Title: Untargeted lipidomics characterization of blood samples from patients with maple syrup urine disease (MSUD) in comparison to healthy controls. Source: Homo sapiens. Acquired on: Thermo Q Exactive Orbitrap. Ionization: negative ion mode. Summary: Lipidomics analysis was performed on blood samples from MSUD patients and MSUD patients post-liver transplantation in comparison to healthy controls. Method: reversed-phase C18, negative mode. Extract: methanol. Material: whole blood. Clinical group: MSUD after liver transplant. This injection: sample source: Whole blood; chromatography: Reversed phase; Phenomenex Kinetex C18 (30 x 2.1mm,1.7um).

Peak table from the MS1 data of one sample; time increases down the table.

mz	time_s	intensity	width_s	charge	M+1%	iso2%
275.115	4	9.7e3	3	-	-	-
159.014	4	9.6e3	8	-	-	-
307.265	5	9.2e3	5	-	-	-
365.032	6	9.4e3	6	-	-	-
191.057	6	1.0e4	4	-	-	-
274.157	6	9.4e3	3	-	-	-
398.982	6	8.8e3	3	-	-	-
205.117	6	7.5e3	3	-	-	-
218.113	6	1.0e4	2	-	-	-
174.113	6	1.0e4	2	-	-	-
273.146	6	1.0e4	7	-	-	-
215.129	6	9.6e3	7	-	-	-
185.111	6	9.2e3	5	-	-	-
324.193	6	8.8e3	5	-	-	-
294.183	6	8.8e3	7	-	-	-
136.076	6	8.6e3	6	-	-	-
204.970	6	8.1e3	7	-	-	-
162.055	6	7.9e3	5	-	-	-
253.131	6	7.6e3	3	-	-	-
151.061	7	1.1e4	5	-	-	-
195.088	7	9.7e3	7	-	-	-
225.136	7	9.6e3	7	-	-	-
265.167	7	8.7e3	3	-	-	-
289.130	7	8.6e3	8	-	-	-
142.924	7	8.6e3	5	-	-	-
264.172	7	1.1e4	6	-	-	-
235.145	7	9.6e3	4	-	-	-
232.975	7	9.5e3	2	-	-	-
276.147	7	8.6e3	3	-	-	-
184.117	7	8.4e3	3	-	-	-
133.076	8	1.0e4	2	-	-	-
262.120	8	8.6e3	8	-	-	-
317.162	8	8.3e3	2	-	-	-
297.047	8	1.1e4	7	-	-	-
159.077	8	9.0e3	7	-	-	-
158.035	9	1.1e4	8	-	-	-
190.073	9	9.4e3	4	-	-	-
299.007	9	9.0e3	3	-	-	-
131.070	14	2.4e5	5	-	-	-
428.060	14	1.6e5	5	-	-	-
360.972	15	2.7e5	7	-	-	-
576.908	16	2.3e5	6	-	-	-
482.973	16	2.2e5	5	-	-	-
754.891	16	1.8e5	5	-	-	-
558.936	16	1.8e5	5	-	-	-
368.893	16	1.3e5	7	-	-	-
414.900	16	1.1e5	6	-	-	-
467.961	16	9.9e4	6	-	-	-
502.976	17	2.7e5	5	-	-	-
804.812	17	2.6e5	5	-	-	-
526.853	17	2.6e5	6	-	-	-
458.967	17	2.5e5	5	-	-	-
772.865	17	2.4e5	4	-	-	-
624.831	17	2.2e5	5	-	-	-
278.987	17	2.2e5	5	-	-	-
990.862	17	2.2e5	5	-	-	-
556.944	17	2.2e5	5	-	-	-
227.101	17	2.2e5	9	-	-	-
728.797	17	2.2e5	5	-	-	-
360.990	17	2.2e5	6	-	-	-
494.886	17	2.1e5	6	-	-	-
982.793	17	2.0e5	5	-	-	-
646.793	17	2.0e5	5	-	-	-
870.841	17	1.9e5	5	-	-	-
810.802	17	1.8e5	5	-	-	-
158.969	17	1.7e5	5	-	-	-
127.000	17	1.7e5	8	-	-	-
720.809	17	1.6e5	5	-	-	-
466.870	17	1.5e5	5	-	-	-
762.961	17	1.5e5	5	-	-	-
656.914	17	1.4e5	6	-	-	-
722.809	17	1.3e5	6	-	-	-
632.817	17	1.3e5	4	-	-	-
567.007	17	1.2e5	6	-	-	-
422.929	17	1.1e5	4	-	-	-
483.934	17	1.1e5	6	-	-	-
828.773	17	9.6e4	5	-	-	-
142.974	19	2.7e5	8	-	-	-
894.885	19	2.6e5	5	-	-	-
876.913	19	2.5e5	5	-	-	-
540.913	19	2.3e5	5	-	-	-
1006.837	19	2.2e5	5	-	-	-
420.933	19	2.1e5	6	-	-	-
458.910	19	1.9e5	5	-	-	-
376.906	19	1.8e5	5	-	-	-
746.853	19	1.8e5	4	-	-	-
474.884	19	1.7e5	5	-	-	-
672.838	19	1.7e5	5	-	-	-
622.916	19	1.6e5	5	-	-	-
322.956	19	1.6e5	6	-	-	-
404.959	19	1.6e5	10	-	-	-
826.776	19	1.5e5	5	-	-	-
360.932	19	1.4e5	4	-	-	-
306.982	19	1.2e5	6	-	-	-
213.085	19	1.2e5	7	-	-	-
608.835	19	1.2e5	4	-	-	-
438.944	19	1.2e5	4	-	-	-
616.888	19	1.0e5	4	-	-	-
149.071	20	1.2e5	44	-	-	-
132.055	20	9.7e4	38	-	-	-
325.202	20	8.8e4	5	-	-	-
217.109	20	7.0e4	12	-	-	-
327.218	21	2.4e5	5	-	-	-
564.258	21	2.1e5	7	1	30	-
153.102	21	1.5e5	48	-	-	-
243.075	21	1.5e5	9	-	-	-
176.082	21	1.1e5	40	-	-	-
136.039	21	9.0e4	5	-	-	-
166.098	21	8.2e4	17	-	-	-
148.051	21	8.0e4	38	-	-	-
478.983	21	7.7e4	4	-	-	-
269.151	21	7.7e4	37	-	-	-
183.113	21	7.2e4	46	-	-	-
212.104	21	6.2e4	42	-	-	-
171.067	21	6.0e4	15	-	-	-
204.114	21	6.0e4	36	-	-	-
131.081	22	1.6e5	21	-	-	-
181.097	22	8.4e4	39	-	-	-
396.980	22	5.9e4	5	-	-	-
222.125	22	4.5e4	40	-	-	-
168.077	22	3.7e4	16	-	-	-
666.327	22	6.5e4	4	-	-	-
246.905	22	6.3e4	3	-	-	-
209.118	22	4.0e4	7	-	-	-
477.271	22	3.7e4	5	-	-	-
444.033	22	2.9e4	4	-	-	-
562.279	23	9.6e4	2	-	-	-
283.029	23	9.0e4	10	-	-	-
270.003	23	8.0e4	14	-	-	-
271.999	23	4.1e4	10	-	-	-
135.044	23	3.9e4	126	-	-	-
546.305	23	3.5e4	2	-	-	-
129.091	23	2.7e4	22	-	-	-
265.145	23	2.6e4	4	-	-	-
375.218	23	2.3e4	7	-	-	-
143.107	23	1.5e5	6	-	-	-
211.108	23	1.2e5	50	-	-	-
167.082	23	8.9e4	46	-	-	-
165.066	23	7.0e4	41	-	-	-
475.255	23	6.8e4	5	-	-	-
151.050	23	6.5e4	43	-	-	-
349.202	23	5.9e4	7	-	-	-
192.114	23	5.2e4	42	-	-	-
134.035	23	4.0e4	37	-	-	-
191.093	23	3.9e4	36	-	-	-
157.051	23	3.9e4	35	-	-	-
231.125	23	3.5e4	37	-	-	-
193.109	23	2.6e4	34	-	-	-
174.066	23	2.6e4	14	-	-	-
168.102	23	2.4e4	50	-	-	-
275.151	23	2.3e4	9	-	-	-
128.034	23	2.2e4	34	-	-	-
239.140	23	2.2e4	35	-	-	-
289.167	23	2.0e4	13	-	-	-
514.285	24	1.7e5	3	1	32	-
478.199	24	1.2e5	3	1	30	-
421.223	24	8.2e4	4	-	-	-
443.229	24	7.3e4	5	-	-	-
287.151	24	4.0e4	15	-	-	-
176.980	24	2.8e4	11	-	-	-
151.039	24	2.4e4	104	-	-	-
457.245	24	2.3e4	5	-	-	-
329.176	24	2.0e4	2	-	-	-
143.034	24	2.0e4	10	-	-	-
166.050	24	1.8e4	10	-	-	-
331.192	24	3.3e4	4	-	-	-
550.280	24	3.2e4	11	-	-	-
346.993	25	4.9e4	12	-	-	-
158.060	25	2.9e4	46	-	-	-
241.119	25	2.7e4	43	-	-	-
446.291	25	2.3e4	5	-	-	-
247.120	25	2.3e4	35	-	-	-
299.140	25	2.2e4	3	-	-	-
167.143	25	1.7e4	3	-	-	-
271.109	25	7.4e4	4	-	-	-
144.065	25	5.9e4	48	-	-	-
211.133	25	4.8e4	7	-	-	-
253.098	25	3.5e4	4	-	-	-
193.098	25	3.2e4	34	-	-	-
185.092	25	2.4e4	38	-	-	-
581.240	25	2.2e4	3	-	-	-
339.145	25	1.7e4	3	-	-	-
592.290	26	6.0e4	9	-	-	-
169.097	26	5.6e4	42	-	-	-
195.113	26	4.5e4	44	-	-	-
467.151	26	2.7e4	5	-	-	-
146.081	26	2.4e4	38	-	-	-
228.124	26	2.2e4	45	-	-	-
162.055	26	1.4e5	5	-	-	-
395.244	26	8.6e4	10	1	29	-
248.080	26	5.0e4	6	-	-	-
333.208	26	2.6e4	12	-	-	-
181.123	26	2.4e4	5	-	-	-
627.375	26	2.3e4	3	-	-	-
449.195	26	2.2e4	8	-	-	-
285.207	26	2.1e4	7	-	-	-
611.251	26	1.8e4	4	-	-	-
213.113	26	1.8e4	9	-	-	-
354.062	26	1.8e4	19	-	-	-
397.206	27	6.8e4	5	-	-	-
